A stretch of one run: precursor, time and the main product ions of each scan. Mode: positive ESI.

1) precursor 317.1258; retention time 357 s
# > 50 %
203.111; 122.095; 261.149; 194.049
# 20–50 %
311.088; 93.042; 178.134; 231.055; 112.092; 168.073; 235.065; 211.038; 123.101; 222.114; 273.239; 134.099; 172.168; 180.040; 212.931; 161.091; 265.942; 279.128

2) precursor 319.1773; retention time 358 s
# > 50 %
317.173; 261.145
# 20–50 %
263.173; 262.153; 203.101; 135.084; 227.012; 235.165; 150.842; 256.958; 124.084; 278.119; 197.156; 317.130; 154.988; 219.112; 101.975; 158.023; 263.124; 91.059; 123.080; 199.118

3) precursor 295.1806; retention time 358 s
# > 50 %
149.024
# 20–50 %
221.113; 163.113; 122.101
# 5–20 %
150.026; 200.819; 202.084; 147.095; 207.113; 249.129; 163.134; 139.081; 211.144; 135.044; 135.084; 204.118; 133.102; 213.849; 124.095; 161.099; 122.079; 148.100

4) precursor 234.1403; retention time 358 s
# > 50 %
178.087
# 20–50 %
136.078
# 5–20 %
172.076; 135.075; 97.988; 158.091; 162.093; 230.948; 219.999; 164.080; 159.123; 118.961; 144.997; 150.971; 179.184; 191.116; 193.014; 91.056; 137.079; 189.125; 192.137; 123.050

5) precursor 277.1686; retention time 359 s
# > 50 %
149.022
# 20–50 %
164.115; 139.005; 191.058; 114.945; 132.050; 134.998; 117.045; 139.053; 189.051; 168.083; 145.107; 124.051; 247.118; 167.035; 162.099; 196.007; 275.150; 191.121; 220.997; 171.141; 99.024

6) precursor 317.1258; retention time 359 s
# > 50 %
203.105; 261.145; 221.117; 132.993; 255.160; 184.016; 205.174; 253.033; 186.126; 272.145; 295.098; 119.070; 217.092; 247.084; 146.045; 146.107; 158.008; 224.151; 243.092; 134.050; 171.017; 189.131

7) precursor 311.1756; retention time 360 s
# > 50 %
209.116; 149.024
# 20–50 %
150.029; 111.042; 191.112
# 5–20 %
163.113; 98.977; 135.050; 237.111; 175.076; 210.123; 181.127; 181.052; 109.102; 153.054; 203.145; 309.170; 193.085; 171.128; 67.922; 155.980; 219.107

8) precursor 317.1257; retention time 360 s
# > 50 %
233.102; 245.078; 261.071; 98.973; 192.104; 173.077; 174.906; 315.205
# 20–50 %
234.105; 132.961; 112.109; 166.060; 299.222; 215.097; 261.093; 172.105; 274.984; 256.980; 102.963; 147.092; 148.980; 175.019

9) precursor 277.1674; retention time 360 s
# > 50 %
149.023
# 5–20 %
150.022; 125.077; 223.001; 275.157; 136.080; 129.076; 261.186; 160.047; 163.121; 121.026; 245.146; 121.033; 197.011; 138.999; 133.039; 149.100; 206.098; 251.107; 275.106; 173.090; 223.991

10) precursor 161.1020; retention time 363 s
# > 50 %
132.069
# 20–50 %
131.060; 145.074
# 5–20 %
146.081; 133.073; 120.053; 119.059; 128.061; 122.024; 101.003; 72.027; 54.978; 90.038; 123.023; 147.102; 98.983; 148.100; 98.972
# ≤ 5 %
130.978; 140.028; 148.977; 109.928

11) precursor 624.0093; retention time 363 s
# > 50 %
622.028
# 5–20 %
540.004; 477.992
# ≤ 5 %
393.971; 475.993; 558.014; 289.943; 478.992; 415.975; 351.961; 331.956; 541.015; 373.962

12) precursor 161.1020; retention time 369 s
# > 50 %
132.069
# 20–50 %
145.079; 146.082; 131.062
# 5–20 %
119.059; 147.083; 133.072; 131.005; 104.052; 117.067; 98.972; 134.068; 69.955; 121.070; 107.045; 118.048; 158.076; 120.085; 79.002; 135.098; 130.042; 120.061

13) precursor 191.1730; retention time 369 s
# > 50 %
150.091; 134.059; 107.072
# 20–50 %
149.084; 132.084; 105.067; 132.067; 132.954; 159.100; 108.080; 106.065; 119.083; 159.128; 174.089; 189.106; 133.105; 133.071; 130.078; 134.105; 142.954
# 5–20 %
135.123; 146.092

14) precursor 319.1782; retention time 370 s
# > 50 %
261.146; 203.103; 317.170
# 20–50 %
155.978; 157.883; 163.096; 237.191; 278.980; 98.972; 216.062; 300.155; 119.065; 175.119; 156.898; 179.096; 195.042; 234.955; 295.225; 190.133; 197.097; 253.147; 105.037

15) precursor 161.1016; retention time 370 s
# > 50 %
132.068
# 20–50 %
145.077; 131.058; 133.072; 68.907
# 5–20 %
119.056; 140.108; 119.074; 147.085; 99.068; 146.098; 102.967; 116.983; 97.915; 98.968; 147.102; 148.117; 96.914; 146.086; 120.064; 104.995; 130.903

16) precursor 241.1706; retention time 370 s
# > 50 %
98.974
# 20–50 %
140.000
# 5–20 %
184.107; 196.122; 123.088; 160.022; 197.125; 141.974; 156.890; 164.916; 177.040; 195.028; 138.093; 150.047; 153.085; 178.073; 225.135; 199.056; 216.065; 109.106; 160.087; 186.129

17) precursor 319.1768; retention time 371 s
# > 50 %
261.149
# 20–50 %
81.917; 114.031; 291.169; 147.090; 203.136; 98.971; 177.986; 183.167; 220.927; 235.134; 107.966; 183.054; 290.210; 148.061; 171.009; 126.062; 317.129; 273.177; 274.012; 203.111; 215.099

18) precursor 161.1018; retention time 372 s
# > 50 %
132.068; 145.076
# 20–50 %
146.083; 131.059
# 5–20 %
133.074; 119.060; 153.004; 131.088; 98.975; 88.890; 120.069; 116.991; 159.098; 120.085; 104.047; 54.041; 126.983; 143.065; 133.912; 139.114; 118.985; 121.013

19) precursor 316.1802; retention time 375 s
# > 50 %
106.063
# 5–20 %
107.074; 98.974; 235.214; 133.122; 138.057; 227.123; 176.031; 113.980; 164.082; 221.128; 233.107; 106.033; 261.189; 120.078; 154.002; 198.005; 199.031; 156.078; 171.011; 181.090; 192.186

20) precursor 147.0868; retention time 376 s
# > 50 %
132.068; 131.061
# 5–20 %
119.060; 133.071
# ≤ 5 %
104.049

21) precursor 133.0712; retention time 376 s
# > 50 %
131.059; 92.052; 118.058
# 20–50 %
93.052; 120.092; 103.058; 125.959; 67.090; 64.095; 109.922; 47.899; 102.937; 116.925; 93.036; 115.051; 68.949; 91.058

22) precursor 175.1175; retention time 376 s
# > 50 %
132.068
# 20–50 %
145.077; 131.061
# 5–20 %
133.072; 146.081; 119.062
# ≤ 5 %
159.094; 119.086; 147.093; 134.082; 157.071; 158.083; 84.095; 45.061; 92.099; 93.052; 131.028; 66.023; 108.088; 172.150; 112.050

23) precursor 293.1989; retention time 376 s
# > 50 %
149.024; 139.041
# 20–50 %
121.097; 227.091; 157.055; 155.036; 175.058; 210.082; 135.122; 247.094; 210.092; 291.160; 289.137; 185.942; 141.108; 141.030; 228.099; 167.913; 193.169; 226.974; 87.118; 209.190

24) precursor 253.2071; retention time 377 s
# > 50 %
141.092
# 20–50 %
127.074; 135.114
# 5–20 %
113.059; 142.094; 197.151; 167.111; 123.115; 198.160; 153.132; 195.138; 107.085; 129.089; 132.957
# ≤ 5 %
149.135; 169.125; 133.100; 155.108; 157.121; 119.088; 153.093; 95.081

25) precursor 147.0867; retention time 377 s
# > 50 %
132.069; 131.061
# 5–20 %
119.060; 133.072
# ≤ 5 %
104.049; 120.069; 105.049

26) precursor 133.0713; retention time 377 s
# > 50 %
92.048
# 20–50 %
118.051; 131.061
# 5–20 %
106.059; 85.982; 93.052; 107.078; 105.074; 83.960

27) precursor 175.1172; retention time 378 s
# > 50 %
132.068
# 20–50 %
131.061
# 5–20 %
145.074; 133.070; 146.084
# ≤ 5 %
159.092; 100.989; 173.116; 134.106; 119.063; 98.976; 134.085; 150.991; 147.077

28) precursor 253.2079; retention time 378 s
# > 50 %
141.091
# 20–50 %
127.076; 132.956
# 5–20 %
197.150; 142.091; 111.079; 169.127; 191.971; 107.085; 136.124; 129.089; 113.060; 95.080; 149.962; 135.126; 105.069; 238.074; 153.084; 79.009; 128.075; 93.065; 153.136

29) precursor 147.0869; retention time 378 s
# > 50 %
132.069; 131.060
# 5–20 %
119.061; 133.072
# ≤ 5 %
104.051

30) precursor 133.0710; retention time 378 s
# > 50 %
92.049; 131.061
# 20–50 %
106.067; 118.051; 93.057
# 5–20 %
105.068; 94.046; 104.948; 91.059; 117.047; 104.045; 119.100

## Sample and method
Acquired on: impact
Preparation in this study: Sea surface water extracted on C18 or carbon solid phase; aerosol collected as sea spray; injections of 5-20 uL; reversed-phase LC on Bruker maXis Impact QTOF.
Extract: aerosol headspace collection
Material: sea spray aerosol
Method: injection 10 uL
Project: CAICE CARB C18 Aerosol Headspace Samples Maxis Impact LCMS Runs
